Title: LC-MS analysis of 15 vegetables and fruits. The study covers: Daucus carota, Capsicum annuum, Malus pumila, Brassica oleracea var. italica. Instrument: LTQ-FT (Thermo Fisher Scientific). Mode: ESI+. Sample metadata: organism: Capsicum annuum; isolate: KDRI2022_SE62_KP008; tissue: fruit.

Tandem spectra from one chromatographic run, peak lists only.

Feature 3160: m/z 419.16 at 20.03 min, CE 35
strong [above 20% of base peak]: [238.05]
weak [below 20%]: [378.17	220.10	315.20	390.63	365.50	182.11	197.14	344.14	164.91]

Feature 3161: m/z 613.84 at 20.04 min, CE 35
strong [above 20% of base peak]: [355.07	484.21	578.57	604.37	595.95	457.75	540.02]
weak [below 20%]: [372.86	432.88	485.29]

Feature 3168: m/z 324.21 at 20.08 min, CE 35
strong [above 20% of base peak]: [268.13]
weak [below 20%]: [111.88	212.00]

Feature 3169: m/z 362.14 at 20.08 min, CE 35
strong [above 20% of base peak]: [181.95	344.21]
weak [below 20%]: [164.93	316.01	327.61	345.25	136.02	175.94	318.93	317.53]

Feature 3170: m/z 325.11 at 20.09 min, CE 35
strong [above 20% of base peak]: [268.12]
weak [below 20%]: [269.14	288.85	212.03	270.97]

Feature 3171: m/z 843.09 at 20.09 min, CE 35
strong [above 20% of base peak]: [651.24	748.11	798.19]

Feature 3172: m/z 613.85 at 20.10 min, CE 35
strong [above 20% of base peak]: [355.06	596.29	483.99	472.01	305.31	371.05	401.76	432.90	306.40	407.10]

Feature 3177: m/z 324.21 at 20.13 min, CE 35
strong [above 20% of base peak]: [268.16]
weak [below 20%]: [111.95	212.09]

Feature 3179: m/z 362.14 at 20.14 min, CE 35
strong [above 20% of base peak]: [182.01]
weak [below 20%]: [344.16	165.03	316.12	345.21	149.82	135.99	133.06	137.31	251.09]

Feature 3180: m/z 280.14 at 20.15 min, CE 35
strong [above 20% of base peak]: [262.06]
weak [below 20%]: [265.08]

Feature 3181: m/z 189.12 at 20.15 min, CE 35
strong [above 20% of base peak]: [125.92	142.88]

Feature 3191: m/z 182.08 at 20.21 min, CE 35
strong [above 20% of base peak]: [164.92	135.95]
